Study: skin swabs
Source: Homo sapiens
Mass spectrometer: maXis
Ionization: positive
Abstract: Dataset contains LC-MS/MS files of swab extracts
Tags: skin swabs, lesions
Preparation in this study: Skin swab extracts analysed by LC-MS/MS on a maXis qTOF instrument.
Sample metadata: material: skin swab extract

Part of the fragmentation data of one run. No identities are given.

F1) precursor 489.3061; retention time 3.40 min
* 89.060;53
* 133.085;83
* 177.110;46
* 193.046;21
* 221.136;27
* 471.317;31
* 472.291;35
* 480.797;100
* 481.294;38
* 483.274;48

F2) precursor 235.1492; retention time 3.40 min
* 103.031;12
* 131.069;71
* 142.051;15
* 149.077;9
* 153.992;11
* 159.147;13
* 189.146;100
* 189.198;16
* 194.922;14
* 195.094;14

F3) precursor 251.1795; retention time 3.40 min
* 89.059;62
* 101.096;46
* 117.108;33
* 131.067;23
* 173.094;33
* 177.109;24
* 189.160;43
* 195.123;47
* 206.137;100
* 236.141;32

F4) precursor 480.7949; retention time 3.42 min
* 89.057;55
* 103.037;33
* 133.085;100
* 155.093;19
* 177.109;49
* 199.125;23
* 235.117;20
* 265.161;50
* 276.125;18
* 457.234;19

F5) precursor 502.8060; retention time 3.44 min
* 89.058;32
* 89.076;10
* 133.085;100
* 177.111;44
* 243.147;15
* 265.159;20
* 309.191;10
* 353.212;12
* 494.299;10
* 502.809;19

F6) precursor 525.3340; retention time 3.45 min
* 117.090;52
* 133.085;44
* 239.153;45
* 265.160;84
* 287.174;63
* 321.228;42
* 491.295;41
* 516.827;52
* 523.282;100
* 525.338;75

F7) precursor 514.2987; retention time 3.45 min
* 89.060;61
* 133.084;59
* 144.075;38
* 175.097;21
* 177.109;100
* 221.136;31
* 502.823;22
* 503.806;18
* 505.300;50
* 505.795;48

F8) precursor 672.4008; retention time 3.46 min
* 81.034;19
* 89.061;22
* 133.085;21
* 231.132;20
* 269.007;20
* 311.079;100
* 318.219;21
* 437.234;20
* 666.367;26
* 668.620;19

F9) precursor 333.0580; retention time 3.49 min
* 123.078;8
* 173.086;12
* 247.060;9
* 269.877;13
* 280.073;9
* 285.146;7
* 313.125;9
* 315.188;8
* 315.216;8
* 333.062;100

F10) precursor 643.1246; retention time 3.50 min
* 123.083;25
* 193.082;22
* 317.036;20
* 317.130;23
* 333.062;100
* 338.121;21
* 373.186;21
* 376.167;27
* 573.294;23
* 641.372;24

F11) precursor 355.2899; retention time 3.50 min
* 163.110;21
* 188.107;20
* 196.996;21
* 203.113;19
* 252.228;92
* 309.222;35
* 310.186;20
* 311.078;24
* 312.377;19
* 355.290;100

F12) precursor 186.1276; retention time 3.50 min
* 93.068;13
* 127.073;15
* 127.095;29
* 130.063;11
* 144.094;24
* 145.099;15
* 162.104;17
* 163.116;100
* 169.120;9
* 186.129;55

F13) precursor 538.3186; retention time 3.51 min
* 89.059;45
* 133.085;100
* 175.093;23
* 177.111;45
* 193.049;11
* 199.124;22
* 221.137;40
* 265.165;14
* 333.062;16
* 536.265;12

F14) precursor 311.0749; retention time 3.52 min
* 121.097;6
* 156.013;14
* 156.078;21
* 157.112;6
* 180.106;6
* 219.102;7
* 245.096;10
* 295.209;22
* 296.207;5
* 311.079;100

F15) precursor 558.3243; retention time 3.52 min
* 89.062;44
* 133.085;100
* 177.112;57
* 221.138;25
* 547.342;43
* 549.315;43
* 550.315;22
* 555.357;33
* 555.853;29
* 558.332;25

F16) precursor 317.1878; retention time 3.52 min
* 134.090;100
* 169.084;54
* 212.128;60
* 243.164;76
* 255.125;49
* 263.132;88
* 273.105;59
* 274.202;55
* 278.095;59
* 315.080;55

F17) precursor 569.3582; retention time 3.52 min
* 89.060;35
* 133.083;100
* 177.109;49
* 199.124;21
* 239.064;21
* 243.818;21
* 298.170;19
* 383.233;28
* 560.859;68
* 561.350;33

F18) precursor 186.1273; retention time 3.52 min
* 121.068;19
* 127.096;24
* 145.104;37
* 151.114;21
* 163.114;100
* 163.939;16
* 164.113;25
* 168.099;21
* 183.003;15
* 186.126;54

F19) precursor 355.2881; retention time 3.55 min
* 116.106;61
* 243.135;28
* 252.203;31
* 252.234;87
* 253.237;100
* 254.206;46
* 279.170;31
* 295.157;35
* 337.231;32
* 353.305;35

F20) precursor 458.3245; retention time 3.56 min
* 103.073;20
* 144.092;16
* 161.117;25
* 175.119;16
* 177.107;23
* 276.118;17
* 339.009;16
* 411.258;15
* 441.306;100
* 443.311;18

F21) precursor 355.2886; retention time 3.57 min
* 128.067;52
* 214.140;53
* 215.103;54
* 228.117;82
* 229.134;59
* 252.229;100
* 307.196;50
* 332.668;68
* 339.138;64
* 349.238;56

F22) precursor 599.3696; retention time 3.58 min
* 89.059;21
* 133.086;35
* 177.113;44
* 221.135;20
* 590.864;100
* 591.365;40
* 591.868;17
* 593.343;41
* 593.841;10
* 599.377;91

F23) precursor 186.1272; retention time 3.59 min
* 113.059;24
* 114.955;21
* 127.091;17
* 145.105;42
* 146.105;21
* 163.113;70
* 167.102;22
* 169.019;24
* 169.124;21
* 186.129;100

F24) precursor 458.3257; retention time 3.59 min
* 89.063;18
* 103.075;26
* 161.119;24
* 205.141;29
* 221.128;17
* 347.069;17
* 407.150;18
* 422.178;18
* 441.304;100
* 458.330;61

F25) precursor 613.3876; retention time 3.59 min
* 89.060;92
* 131.073;25
* 133.084;98
* 134.086;17
* 166.089;25
* 177.111;100
* 221.140;47
* 265.165;17
* 611.335;26
* 613.387;36

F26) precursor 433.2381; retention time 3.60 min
* 89.060;15
* 177.110;15
* 209.757;11
* 221.138;17
* 226.102;12
* 227.135;13
* 228.118;100
* 229.129;12
* 371.067;11
* 433.237;76

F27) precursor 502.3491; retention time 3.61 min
* 103.074;20
* 147.100;26
* 205.142;23
* 208.098;16
* 228.120;54
* 263.184;17
* 296.180;29
* 485.337;24
* 500.314;23
* 502.356;100

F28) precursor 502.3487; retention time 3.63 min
* 103.065;19
* 191.124;33
* 219.156;21
* 228.118;19
* 249.169;20
* 296.182;63
* 485.330;93
* 486.334;36
* 500.304;18
* 502.350;100

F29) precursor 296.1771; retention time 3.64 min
* 164.916;51
* 175.073;41
* 214.918;38
* 233.153;41
* 239.239;45
* 256.252;57
* 257.050;34
* 259.166;38
* 277.179;100
* 278.152;39

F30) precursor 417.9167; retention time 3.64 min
* 89.059;100
* 113.044;16
* 133.067;14
* 133.088;97
* 134.091;16
* 155.095;16
* 177.112;87
* 190.115;14
* 221.141;25
* 309.194;18

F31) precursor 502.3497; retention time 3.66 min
* 133.084;48
* 191.125;23
* 228.120;48
* 263.180;26
* 296.184;93
* 334.969;27
* 395.115;20
* 485.328;79
* 493.756;22
* 502.356;100

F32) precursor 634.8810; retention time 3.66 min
* 89.068;22
* 103.035;40
* 113.061;19
* 131.071;34
* 133.084;69
* 139.083;23
* 143.067;21
* 177.115;100
* 221.136;20
* 427.170;24

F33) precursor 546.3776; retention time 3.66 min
* 133.085;20
* 147.097;16
* 228.126;16
* 305.191;15
* 321.222;17
* 349.241;14
* 529.350;38
* 530.360;19
* 544.363;22
* 546.380;100

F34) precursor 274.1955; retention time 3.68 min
* 101.115;10
* 144.139;53
* 145.140;11
* 188.124;43
* 206.134;12
* 239.161;10
* 274.198;100

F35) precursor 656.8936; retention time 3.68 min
* 118.092;26
* 133.083;100
* 177.112;56
* 221.137;89
* 235.130;22
* 239.144;22
* 309.184;41
* 353.211;24
* 382.741;23
* 648.883;32

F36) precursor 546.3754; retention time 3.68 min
* 89.059;49
* 101.051;21
* 133.085;41
* 177.116;22
* 249.164;19
* 356.249;22
* 438.084;20
* 469.464;22
* 529.360;100
* 530.354;35

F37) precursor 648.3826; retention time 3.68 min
* 87.041;27
* 129.051;36
* 133.089;100
* 177.113;48
* 199.120;27
* 221.141;32
* 232.186;30
* 319.169;29
* 366.225;35
* 502.313;35

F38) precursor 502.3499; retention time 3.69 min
* 147.102;47
* 189.122;49
* 191.122;86
* 206.133;46
* 228.121;57
* 269.132;62
* 275.248;47
* 307.224;44
* 455.295;48
* 485.329;100

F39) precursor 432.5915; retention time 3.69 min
* 89.059;29
* 102.065;19
* 133.083;54
* 134.083;15
* 155.097;39
* 177.117;42
* 228.118;100
* 305.153;15
* 417.189;16
* 431.040;16

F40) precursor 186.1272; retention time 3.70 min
* 99.061;13
* 103.059;15
* 107.051;14
* 124.954;14
* 144.099;19
* 145.098;21
* 163.077;17
* 163.115;100
* 164.115;12
* 186.129;48

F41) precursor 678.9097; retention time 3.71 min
* 89.062;63
* 131.066;41
* 133.084;100
* 134.092;28
* 177.110;82
* 228.118;33
* 313.171;31
* 676.382;27
* 677.357;47
* 678.917;62

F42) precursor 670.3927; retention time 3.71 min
* 89.059;100
* 133.085;42
* 157.090;43
* 175.093;57
* 177.108;52
* 243.149;56
* 265.167;64
* 287.192;56
* 622.035;58
* 668.397;49

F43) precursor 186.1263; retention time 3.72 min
* 115.054;20
* 128.986;19
* 139.108;20
* 145.101;92
* 158.118;23
* 163.113;100
* 164.115;48
* 167.107;17
* 181.133;37
* 182.131;17

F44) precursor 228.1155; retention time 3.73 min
* 86.062;49
* 90.977;34
* 181.127;47
* 212.160;100

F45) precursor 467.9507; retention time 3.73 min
* 89.060;48
* 124.081;17
* 133.086;100
* 134.090;15
* 155.098;16
* 166.089;13
* 177.112;43
* 199.118;9
* 215.131;14
* 221.137;30

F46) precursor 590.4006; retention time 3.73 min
* 103.075;32
* 127.078;28
* 133.086;33
* 187.034;34
* 228.122;26
* 288.089;28
* 392.189;41
* 573.378;100
* 574.455;25
* 588.385;34

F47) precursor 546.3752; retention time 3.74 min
* 103.038;55
* 103.076;49
* 115.073;47
* 133.087;74
* 178.112;45
* 195.113;41
* 228.116;71
* 411.169;47
* 511.326;60
* 546.377;100

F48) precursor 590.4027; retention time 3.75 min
* 89.065;34
* 103.073;36
* 115.076;44
* 133.083;70
* 134.088;36
* 191.103;37
* 235.147;42
* 263.196;34
* 544.549;35
* 573.373;100

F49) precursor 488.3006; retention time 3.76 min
* 89.058;40
* 117.089;12
* 131.067;8
* 133.085;100
* 155.096;14
* 177.110;44
* 199.125;19
* 221.136;32
* 265.163;10
* 353.214;14

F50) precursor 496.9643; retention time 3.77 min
* 87.041;17
* 89.059;77
* 102.067;16
* 133.086;100
* 144.077;11
* 155.098;10
* 177.110;66
* 199.125;16
* 221.137;33
* 309.191;10

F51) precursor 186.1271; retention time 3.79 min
* 105.073;19
* 135.081;13
* 145.106;100
* 149.095;14
* 163.114;67
* 164.117;12
* 181.122;14
* 186.128;95

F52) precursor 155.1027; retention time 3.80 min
* 91.055;25
* 95.084;93
* 127.112;65
* 155.105;100

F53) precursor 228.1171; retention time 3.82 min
* 123.118;8
* 125.088;9
* 134.884;10
* 137.076;7
* 145.949;12
* 186.958;11
* 203.944;8
* 209.145;5
* 211.135;11
* 228.120;100

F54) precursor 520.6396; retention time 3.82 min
* 87.047;9
* 89.060;35
* 117.090;12
* 124.080;18
* 133.085;100
* 177.112;59
* 178.115;8
* 199.121;18
* 243.147;13
* 265.162;12

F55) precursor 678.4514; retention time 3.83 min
* 133.085;17
* 159.120;13
* 165.065;21
* 240.131;11
* 472.230;10
* 551.746;14
* 570.277;10
* 603.382;10
* 676.427;12
* 678.458;100

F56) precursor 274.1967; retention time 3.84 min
* 144.138;16
* 147.114;5
* 158.119;5
* 170.113;14
* 171.139;8
* 177.161;6
* 188.127;100
* 189.163;7
* 237.137;8
* 252.924;8

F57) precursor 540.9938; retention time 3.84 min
* 89.058;38
* 102.067;9
* 133.085;100
* 155.099;16
* 177.112;56
* 178.119;10
* 199.125;18
* 210.114;11
* 221.140;27
* 265.165;21

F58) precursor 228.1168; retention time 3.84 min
* 110.069;9
* 147.082;10
* 159.966;13
* 210.107;9
* 213.141;9
* 228.117;100

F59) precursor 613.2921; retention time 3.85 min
* 129.055;100
* 147.067;98
* 148.066;58
* 253.190;69
* 309.116;70
* 433.252;48
* 575.348;62
* 576.361;53
* 593.368;79
* 594.371;53

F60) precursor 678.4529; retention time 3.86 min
* 103.073;13
* 134.084;15
* 144.115;13
* 204.063;14
* 373.217;14
* 420.734;16
* 546.245;17
* 571.977;14
* 676.457;22
* 678.461;100
